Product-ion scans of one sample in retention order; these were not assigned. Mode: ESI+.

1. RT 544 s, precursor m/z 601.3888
149.0956 18
161.0973 20
171.0780 25
173.1357 19
225.1277 34
237.1259 19
237.1665 20
251.1432 27
265.1590 47
267.1717 43
277.1536 29
293.1591 51
295.1671 56
296.1721 38
311.1620 100
313.1779 34
314.1788 19
371.1817 23

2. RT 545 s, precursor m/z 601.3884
133.0937 16
187.0793 16
217.0972 15
235.1103 15
265.1603 42
267.1761 27
268.1810 24
275.1391 16
277.1656 18
278.1665 34
293.1476 47
295.1645 81
296.1736 55
311.1620 100
312.1657 35
313.1791 62
314.1832 17
371.1780 30

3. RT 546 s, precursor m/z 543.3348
151.1111 6
207.1174 6
209.0953 6
211.1105 5
225.1278 8
249.1645 7
251.1430 18
253.1237 5
267.1735 8
277.1569 8
295.1677 30
296.1721 8
313.1797 100
314.1818 26
315.1836 5
355.1930 5
541.3147 10
543.3287 11

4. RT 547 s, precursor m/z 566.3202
201.0522 3
307.1625 5
313.1808 5
314.1862 3
317.1901 2
335.1612 55
336.1650 15
337.1663 2
395.1819 100
396.1841 30
397.1901 6
505.2886 17
506.2889 5
564.3026 9
566.3148 67

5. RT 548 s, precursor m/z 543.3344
151.1127 6
207.1166 6
209.0966 5
211.1089 4
225.1275 8
249.1625 7
251.1437 16
253.1238 5
253.1562 4
267.1729 13
277.1586 9
295.1690 31
296.1727 7
313.1787 100
314.1828 33
355.1881 5
541.3118 13
543.3275 12

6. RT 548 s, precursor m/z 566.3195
201.0519 4
307.1689 4
308.1701 2
313.1768 4
314.1806 2
335.1609 55
336.1639 13
353.1736 2
395.1820 100
396.1860 25
397.1863 5
505.2898 14
506.2929 4
564.2998 7
566.3162 68

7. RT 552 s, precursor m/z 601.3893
88.0734 13
115.0511 27
135.0815 19
139.1148 12
159.0825 13
196.1199 17
237.1284 12
251.1422 15
253.1207 20
255.1393 13
279.1712 22
295.1674 100
296.1730 15
297.1857 17
313.1786 75
314.1859 44
526.3683 12
599.3620 19

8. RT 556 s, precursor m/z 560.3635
207.1163 2
211.1127 2
225.1269 4
253.1225 3
267.1743 10
277.1586 4
285.1844 3
295.1693 22
296.1717 5
313.1806 100
314.1830 21
315.1854 2
355.1890 2

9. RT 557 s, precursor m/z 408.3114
81.0176 14
94.0267 11
150.0902 7
164.1049 7
178.1229 11
192.1365 7
206.1505 17
208.0957 8
220.1611 6
221.1764 40
222.1817 9
236.1607 33
237.1667 6
250.1773 100
251.1772 21
266.1732 34
362.3023 13
406.2895 14

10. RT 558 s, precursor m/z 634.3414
157.0643 58
157.0991 6
158.0683 6
159.0817 5
207.1184 6
249.1612 6
250.1746 8
253.1225 7
267.1726 36
277.1579 24
295.1687 100
296.1685 15
313.1794 43
314.1827 6
337.1822 12
355.1884 8
365.2105 9
383.2234 9

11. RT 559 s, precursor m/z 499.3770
163.1097 3
190.1247 4
234.1112 4
236.1268 32
237.1317 3
252.1221 5
254.1377 50
254.1776 3
255.1418 8
292.1887 3
295.1700 3
308.1836 8
310.2002 100
311.2035 18
422.3255 14
423.3265 4
482.3413 3
499.3757 4

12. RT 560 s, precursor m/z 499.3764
208.1329 2
218.1199 3
234.1141 3
236.1284 34
237.1319 6
252.1246 6
254.1388 59
255.1436 7
292.1898 2
308.1862 9
309.1902 2
310.2001 100
311.2037 19
366.2654 2
422.3241 11
423.3214 3
482.3445 6
499.3700 8

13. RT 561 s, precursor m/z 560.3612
211.1100 3
225.1277 4
239.1069 3
239.1805 2
249.1626 3
253.1232 4
267.1747 12
268.1767 2
277.1597 5
285.1829 4
295.1688 29
296.1729 6
313.1798 100
314.1825 24
315.1859 2
355.1897 2

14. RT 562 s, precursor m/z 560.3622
207.1183 2
211.1127 3
225.1281 4
237.1270 2
239.1080 3
249.1619 2
253.1225 4
267.1747 11
268.1786 2
277.1580 6
285.1849 4
295.1686 28
296.1710 5
313.1794 100
314.1822 22
315.1843 2
355.1869 3

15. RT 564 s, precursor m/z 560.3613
207.1195 2
211.1095 3
225.1265 4
237.1282 2
239.1788 2
249.1664 2
253.1226 2
255.1359 2
267.1721 11
268.1772 2
277.1593 6
285.1812 4
295.1689 28
296.1690 5
313.1796 100
314.1817 25
315.1856 3
355.1924 4

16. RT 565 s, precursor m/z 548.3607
251.1383 2
253.1203 4
255.1371 2
267.1746 9
277.1581 3
285.1814 4
295.1688 24
296.1726 6
313.1780 100
314.1822 23
315.1859 2
355.1832 2

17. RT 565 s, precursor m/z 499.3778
190.1227 2
234.1154 2
236.1281 40
237.1313 4
252.1225 5
254.1387 48
255.1399 7
292.1882 2
308.1845 2
310.1999 100
311.2036 19
366.2610 9
370.2189 3
422.3219 10
423.3271 5
482.3452 8
483.3454 2
499.3707 8

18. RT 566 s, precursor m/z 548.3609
209.1263 2
211.1139 3
225.1235 4
253.1202 3
267.1743 11
277.1608 3
285.1822 3
295.1680 24
295.2036 2
296.1718 5
313.1784 100
314.1832 21
315.1852 2
355.1935 2
531.3295 3

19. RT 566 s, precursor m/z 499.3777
190.1293 3
236.1282 42
237.1293 7
252.1219 7
254.1379 56
255.1393 8
292.1865 3
308.1856 5
309.1903 3
310.2004 100
311.2040 22
312.2064 3
366.2617 10
367.2645 2
422.3247 16
423.3279 4
482.3441 9
483.3531 2

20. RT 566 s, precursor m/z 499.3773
208.1287 3
236.1278 39
237.1297 6
252.1199 8
254.1387 53
255.1423 8
292.1921 5
308.1840 5
310.2001 100
311.2041 21
312.2034 3
366.2623 9
367.2578 3
420.3050 2
422.3233 18
423.3304 5
482.3458 10

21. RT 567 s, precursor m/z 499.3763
190.1221 2
208.1356 2
234.1132 3
236.1276 43
237.1336 5
252.1243 6
254.1391 53
255.1412 8
292.1916 5
308.1852 7
310.1997 100
311.2049 21
366.2629 14
367.2646 3
422.3246 24
423.3324 6
482.3439 11
499.3745 6

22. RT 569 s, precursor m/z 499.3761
208.1311 4
236.1280 41
237.1330 7
252.1205 10
254.1390 57
255.1403 9
292.1911 3
293.1945 3
308.1896 3
310.1996 100
311.2038 18
366.2625 23
367.2652 5
422.3250 26
423.3326 6
482.3396 10
483.3508 5
499.3723 10

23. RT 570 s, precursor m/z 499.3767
208.1341 4
209.1135 2
218.1196 2
236.1288 59
237.1311 8
252.1232 10
254.1384 69
255.1407 11
292.1899 7
308.1868 5
310.2003 100
311.2035 16
366.2620 27
367.2658 6
422.3250 28
423.3303 5
482.3459 10
499.3777 8

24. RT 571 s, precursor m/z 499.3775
163.1120 4
190.1221 4
236.1277 48
237.1295 7
252.1190 9
254.1380 64
255.1409 11
292.1943 5
308.1854 4
310.2000 100
310.2459 3
311.2039 14
366.2615 28
367.2649 5
422.3210 24
423.3267 5
482.3458 6
499.3757 7

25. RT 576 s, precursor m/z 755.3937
124.1222 2
221.1506 2
236.1637 2
251.1114 2
285.2986 2
293.1584 3
299.0653 3
314.1779 2
349.2000 2
353.1919 2
353.2940 3
392.2191 3
393.2065 2
452.2365 3
558.7901 1
562.3294 2
596.2872 1
755.3857 100

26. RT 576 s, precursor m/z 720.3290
115.0532 5
293.1590 3
311.1647 6
312.1699 3
313.1720 3
333.1465 20
334.1497 2
365.1703 4
393.1657 50
394.1714 14
559.2451 45
560.2451 16
561.2562 4
619.2634 84
619.3600 4
620.2665 42
621.2701 6
720.3191 100

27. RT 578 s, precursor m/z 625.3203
107.0485 5
131.0493 4
141.0691 8
207.1182 4
225.1276 5
235.1120 15
236.1147 4
251.1411 3
253.1234 3
267.1725 6
277.1575 5
285.1855 4
295.1681 16
296.1717 5
313.1793 100
314.1825 20
355.1897 5
625.3152 7

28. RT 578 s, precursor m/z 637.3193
115.0542 100
116.0575 7
131.0471 14
195.1158 10
209.0967 23
210.0964 6
223.1108 5
227.1061 7
233.1239 5
237.1633 7
247.1497 6
265.1604 13
269.1539 6
275.1489 8
293.1518 27
294.1548 8
311.1635 22
537.2657 5

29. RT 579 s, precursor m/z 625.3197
107.0492 3
131.0484 4
141.0696 6
207.1165 5
225.1268 3
235.1110 16
249.1649 3
251.1432 3
253.1237 5
267.1721 6
277.1581 4
295.1691 17
296.1720 3
313.1794 100
314.1826 23
315.1847 3
355.1906 6
625.3185 8

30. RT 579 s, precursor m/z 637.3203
115.0535 100
116.0568 5
131.0489 17
169.1012 6
175.0748 6
181.0972 12
195.1139 9
197.1400 6
209.0963 35
210.0997 11
221.1372 6
237.1629 8
265.1585 22
275.1322 7
293.1549 36
295.1720 5
311.1630 27
312.1683 6

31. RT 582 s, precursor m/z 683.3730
105.0312 32
115.0514 28
116.0589 21
137.0970 22
159.0868 21
175.1133 25
177.1304 100
225.1311 20
265.1529 43
293.1525 70
295.1669 43
311.1660 93
312.1708 45
313.1701 32
314.1790 23
565.3080 22
566.3120 31
607.4318 53

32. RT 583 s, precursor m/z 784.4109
88.0748 100
89.0778 5
115.0537 15
131.0483 4
161.0979 6
189.0867 5
209.0965 20
227.1070 4
265.1556 7
283.1684 9
293.1530 16
311.1627 52
312.1669 10
371.1812 10
637.3148 12
638.3088 3
719.3143 6
784.4037 17

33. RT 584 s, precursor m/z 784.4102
88.0752 100
89.0789 6
115.0533 16
161.0947 8
209.0969 20
210.1028 4
265.1547 7
283.1679 7
293.1523 17
294.1557 4
311.1609 43
312.1656 10
371.1899 6
411.2190 4
637.3128 7
638.3167 6
719.3164 4
784.4052 22

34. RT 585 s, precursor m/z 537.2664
115.0535 100
131.0528 14
133.1003 8
167.0805 9
181.0953 9
183.1172 9
209.0995 43
210.1020 14
223.1150 9
227.1058 16
247.1478 9
265.1576 11
293.1555 28
311.1606 92
312.1688 18
313.1725 10
314.1847 12
520.2469 10

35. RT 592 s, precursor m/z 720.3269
115.0527 6
116.0580 2
209.0949 4
311.1647 5
312.1648 2
333.1442 14
334.1498 2
365.1701 4
393.1656 42
394.1695 11
395.1710 2
531.2526 2
559.2421 32
560.2440 14
619.2626 72
620.2693 31
621.2714 7
720.3201 100

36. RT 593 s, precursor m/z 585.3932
207.1294 22
211.0706 14
235.1516 18
260.1275 31
263.1221 20
267.1729 18
278.1411 69
279.1734 15
280.1516 22
281.1355 89
295.1657 32
299.1478 17
313.1813 100
314.1801 15
337.1978 82
338.2027 30
397.2257 28
523.3804 17

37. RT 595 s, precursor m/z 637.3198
88.0754 20
115.0524 100
115.0744 15
131.0486 36
181.1001 21
207.1085 19
209.0972 61
237.1629 18
275.1383 18
293.1524 59
294.1565 37
295.1628 17
311.1647 56
313.1682 35
329.1735 16
393.1656 22
537.2759 18
567.3254 18

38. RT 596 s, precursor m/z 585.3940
233.1242 18
235.1352 21
242.1129 18
260.1166 21
260.1372 23
263.1285 41
267.1714 33
278.1413 27
280.1555 47
281.1411 90
295.1672 46
313.1800 44
314.1812 20
334.2050 33
337.1980 100
338.1984 30
523.4033 20
585.3896 30

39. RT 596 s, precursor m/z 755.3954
115.0519 10
178.0735 12
247.1452 10
256.1480 10
265.1692 19
294.1567 16
311.1648 12
387.2256 10
397.3775 13
427.1013 10
429.0750 17
448.2581 14
448.3398 10
503.1174 12
669.3371 12
681.5552 11
694.4709 13
755.3967 100

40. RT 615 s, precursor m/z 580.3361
201.0545 3
307.1660 6
313.1746 3
314.1801 2
317.1835 5
335.1603 54
336.1641 12
353.1697 3
367.2189 3
391.2575 2
395.1809 100
396.1849 28
397.1855 5
519.3030 15
520.3099 5
580.3295 70

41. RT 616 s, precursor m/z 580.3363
201.0495 3
207.1337 2
295.1671 3
307.1642 5
313.1787 5
317.1896 5
335.1609 58
336.1633 12
353.1681 2
367.2203 4
391.2611 3
395.1816 100
396.1845 26
397.1874 5
519.3055 14
520.3013 3
580.3311 71

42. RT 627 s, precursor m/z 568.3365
201.0510 5
307.1656 4
313.1782 6
314.1868 2
335.1607 51
336.1642 13
353.1711 2
395.1811 100
396.1837 25
397.1882 4
507.3055 16
508.3063 4
568.3297 66

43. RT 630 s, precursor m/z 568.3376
201.0513 5
295.1674 3
307.1691 5
313.1776 6
314.1814 3
315.1844 3
335.1609 54
336.1637 13
395.1816 100
396.1851 24
397.1856 3
507.3036 14
508.3099 6
568.3301 67

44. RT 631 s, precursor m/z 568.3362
201.0519 4
307.1651 5
313.1777 7
314.1813 3
315.1853 4
316.1918 2
335.1603 57
336.1639 14
337.1658 2
353.1694 3
395.1814 100
396.1859 29
397.1884 5
507.3057 16
508.3093 6
568.3297 73

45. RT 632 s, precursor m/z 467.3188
95.0839 7
155.1432 41
156.1487 6
175.0736 4
229.0861 24
230.0869 4
239.1053 7
253.1247 10
267.1777 16
277.1631 9
285.1841 8
295.1691 65
296.1736 13
313.1793 100
314.1824 20
449.2986 7
465.3632 4
467.3153 31

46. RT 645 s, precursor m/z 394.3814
85.0991 9
95.0840 19
109.0996 14
149.0233 31
150.0263 19
156.1409 18
161.1344 12
170.1490 16
175.1937 9
195.1244 20
219.2182 11
280.1576 10
301.2902 13
302.2931 10
319.2982 100
320.2985 13
336.3238 85
353.2834 11

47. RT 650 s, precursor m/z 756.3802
115.0540 100
116.0577 11
131.0496 16
209.0963 69
210.0998 8
265.1599 27
275.1413 13
293.1529 74
294.1573 15
311.1627 29
353.1735 60
354.1756 10
393.2019 25
453.2253 9
519.2551 9
639.2960 17
679.3246 35
680.3287 12

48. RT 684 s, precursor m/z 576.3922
171.0795 2
197.1341 2
211.1126 4
225.1296 4
239.1437 2
249.1641 5
253.1233 4
255.1379 2
267.1713 10
277.1605 4
285.1857 4
295.1690 21
296.1697 4
313.1786 100
314.1825 16
315.1816 2

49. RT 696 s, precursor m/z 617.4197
161.0587 9
187.0749 6
203.1379 7
211.1091 7
237.1275 7
239.1467 6
253.1223 8
267.1727 19
268.1790 7
277.1568 24
295.1679 100
296.1709 27
313.1784 39
337.1780 15
355.1916 16
395.1820 14
396.1796 6
615.3224 15

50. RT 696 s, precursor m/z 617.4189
159.0801 7
171.0823 6
199.1107 5
225.1288 9
237.1294 9
249.1618 9
267.1751 29
268.1716 6
277.1583 26
278.1638 6
295.1665 100
295.2040 5
296.1733 33
313.1783 29
314.1819 7
337.1790 10
355.1887 19
615.3242 6

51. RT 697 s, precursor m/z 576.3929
171.0809 2
207.1144 2
211.1106 3
225.1264 4
249.1636 3
253.1227 3
267.1736 11
268.1791 2
277.1584 6
285.1853 4
295.1691 28
296.1729 5
313.1795 100
314.1825 21
355.1889 3

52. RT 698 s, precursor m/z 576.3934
173.0948 2
207.1137 3
211.1084 3
225.1259 4
237.1268 2
249.1644 3
253.1247 3
255.1395 2
267.1735 12
268.1803 3
277.1566 6
285.1850 6
295.1682 28
296.1727 8
313.1794 100
314.1818 23
315.1860 3
355.1915 3

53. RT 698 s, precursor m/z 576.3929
163.1127 2
207.1160 3
211.1103 3
225.1272 5
237.1257 2
239.1071 4
249.1633 3
253.1222 3
267.1730 12
268.1763 3
277.1584 6
285.1848 6
295.1677 34
296.1738 7
313.1796 100
314.1822 28
315.1828 3
355.1873 3

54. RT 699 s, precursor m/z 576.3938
197.1294 2
207.1189 3
209.1322 3
211.1124 3
225.1279 3
237.1268 3
249.1649 2
253.1202 4
267.1745 8
277.1597 6
285.1842 4
295.1671 28
296.1706 5
313.1790 100
314.1806 17
355.1905 2

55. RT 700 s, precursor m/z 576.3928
161.0962 2
225.1245 3
237.1268 3
239.1073 4
249.1663 3
253.1225 3
267.1729 11
268.1782 2
277.1566 5
285.1842 4
295.1678 23
296.1725 6
313.1790 100
314.1818 19
315.1413 2
355.1959 3

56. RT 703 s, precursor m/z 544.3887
161.0600 8
179.0711 8
183.0652 72
207.0656 18
225.0755 94
226.0782 11
243.0882 10
281.1379 67
282.1424 9
295.1898 13
299.1473 10
337.1999 13
355.2102 100
356.2140 22
411.2737 8
467.3337 38
468.3360 13
482.3844 8

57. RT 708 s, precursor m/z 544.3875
139.0750 10
167.0709 10
183.0653 24
185.0812 100
207.0656 11
225.0763 61
245.1014 28
281.1385 50
297.2073 10
299.1469 10
355.2103 40
356.2141 10
357.2254 22
411.2736 12
467.3360 33
468.3372 10
469.3523 10
482.3821 15

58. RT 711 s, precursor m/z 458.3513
141.0550 21
157.0499 47
159.0653 14
181.0495 70
182.0522 8
199.0602 31
255.1223 100
256.1252 15
269.1730 28
271.1902 21
311.1853 84
312.1884 13
367.2427 8
381.3014 8
423.3576 9
441.3188 13
441.3691 9
443.3311 5

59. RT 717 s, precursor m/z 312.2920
93.0694 55
95.0844 38
120.0893 51
121.1033 57
123.0808 62
135.1172 45
147.1203 78
153.1278 69
175.1496 72
181.1583 59
189.0963 41
209.0998 48
225.1340 53
245.2239 83
263.2356 92
267.1784 63
283.1674 49
295.1640 100

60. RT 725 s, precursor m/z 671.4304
227.1109 8
255.1790 7
261.0771 7
265.1405 7
279.0882 19
293.1386 15
293.1439 20
297.0962 21
309.1328 9
311.1567 100
312.1648 7
313.1777 10
329.1741 10
353.1591 35
354.1744 13
371.1682 11
425.3819 9
483.2955 8

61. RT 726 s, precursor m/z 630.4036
211.1140 4
225.1269 6
237.1268 7
239.1071 4
249.1626 6
253.1220 8
267.1738 24
268.1744 4
277.1587 20
278.1626 5
295.1686 100
296.1707 22
311.1637 4
313.1793 27
314.1826 7
337.1783 6
365.2086 7
383.2206 12

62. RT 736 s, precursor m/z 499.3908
83.0828 17
106.9642 20
171.0974 16
177.0958 21
222.9008 16
239.0820 18
241.1149 67
335.1679 16
347.2230 23
351.2213 54
423.3228 21
438.2325 26
450.8391 16
465.3745 100
466.3700 62
467.3692 17
481.3466 25
497.3998 24

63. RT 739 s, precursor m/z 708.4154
107.0486 13
133.0647 35
161.0954 21
189.0915 9
203.1434 60
204.1475 9
247.1480 9
249.1128 8
265.1569 17
275.1378 11
283.1671 12
293.1526 38
294.1535 11
311.1629 100
312.1684 22
371.1827 8
631.3596 25
632.3642 12

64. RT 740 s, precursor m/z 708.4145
107.0490 20
133.0643 32
147.0805 9
161.0966 21
189.0912 10
203.1426 72
204.1458 9
247.1474 10
265.1585 23
275.1367 10
283.1685 16
293.1540 47
294.1577 8
311.1640 100
312.1661 28
371.1852 11
631.3603 25
632.3597 9

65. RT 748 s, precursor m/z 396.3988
114.0893 2
121.1021 2
135.1157 3
149.1316 2
303.3063 4
321.3134 13
322.3143 2
338.3401 100
339.3430 13

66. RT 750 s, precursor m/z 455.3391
109.1007 8
121.1029 12
153.0542 100
154.0565 9
171.0634 63
175.1499 14
187.1456 7
191.1824 6
196.0981 8
229.1906 8
247.2036 18
283.1927 59
284.1882 16
338.3431 7
405.3560 8
423.3571 24
439.3552 10
441.3660 34

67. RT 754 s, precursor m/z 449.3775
73.0241 13
73.0632 10
80.9458 12
90.9757 11
149.0600 10
155.0656 12
167.0699 100
252.9254 11
279.2113 9
333.8478 10
335.2567 36
360.3285 15
371.1920 13
381.3098 12
428.9482 15
432.0572 10
447.3076 13
447.3842 15

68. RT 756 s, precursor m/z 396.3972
86.0571 4
97.1019 7
106.9518 4
125.0827 4
135.1189 7
195.1223 8
231.2157 5
245.2235 6
245.2439 4
251.1415 7
278.9125 4
303.3066 6
321.3073 7
321.3354 10
338.3410 100
339.3366 10
379.2503 6
379.3830 5

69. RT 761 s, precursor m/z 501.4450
95.0826 10
123.1160 7
127.1141 9
149.1328 10
163.1526 8
177.1630 15
179.1758 8
189.1651 8
191.1802 8
203.1753 8
229.1948 10
231.2055 9
407.3728 14
423.3206 8
425.3720 100
426.3808 17
446.3464 6
460.4114 7

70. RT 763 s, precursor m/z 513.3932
83.0846 13
88.0846 13
135.0496 10
167.0751 14
175.0646 10
203.1474 11
209.1008 11
253.1004 45
265.1626 12
311.1294 11
315.1889 11
322.1974 14
439.3603 11
451.3789 25
452.3748 17
495.3745 16
511.3961 15
513.3914 100

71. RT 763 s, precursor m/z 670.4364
161.0970 15
189.0933 9
207.1029 11
207.1744 25
265.1589 22
275.1387 15
279.0864 10
283.1685 14
293.1522 52
294.1583 9
297.0951 17
311.1629 100
312.1668 15
329.1735 24
353.1611 11
535.3410 9
635.3937 14
636.3963 9

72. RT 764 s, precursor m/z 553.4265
204.1384 10
206.1177 5
234.1122 100
235.1149 16
252.1240 49
253.1257 5
254.1365 6
270.1301 4
276.1227 39
277.1240 8
294.1350 30
295.1400 7
350.1967 37
351.2007 10
364.2468 13
406.2581 16
407.2617 8
424.2682 4

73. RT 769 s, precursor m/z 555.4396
190.1221 3
208.1325 3
234.1114 6
236.1270 20
237.1308 3
252.1248 9
254.1385 100
255.1420 15
270.1339 3
272.1477 3
276.1220 4
350.1978 3
364.2458 3
366.2617 8
478.3879 2

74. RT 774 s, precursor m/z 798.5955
71.0853 2
113.1323 19
149.0243 85
150.0268 7
167.0346 31
168.0370 3
261.1485 11
279.1594 25
280.1615 4
391.2847 100
392.2872 22
393.2891 3

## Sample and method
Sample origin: Euphorbia abdelkuri
Mass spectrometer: Maxis II q-TOF
Study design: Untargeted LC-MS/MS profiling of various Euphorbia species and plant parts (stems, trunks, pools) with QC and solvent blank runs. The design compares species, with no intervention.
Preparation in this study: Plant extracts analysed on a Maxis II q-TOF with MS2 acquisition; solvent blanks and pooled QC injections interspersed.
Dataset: Various plant parts
Tags: Euphorbia, LC-MS
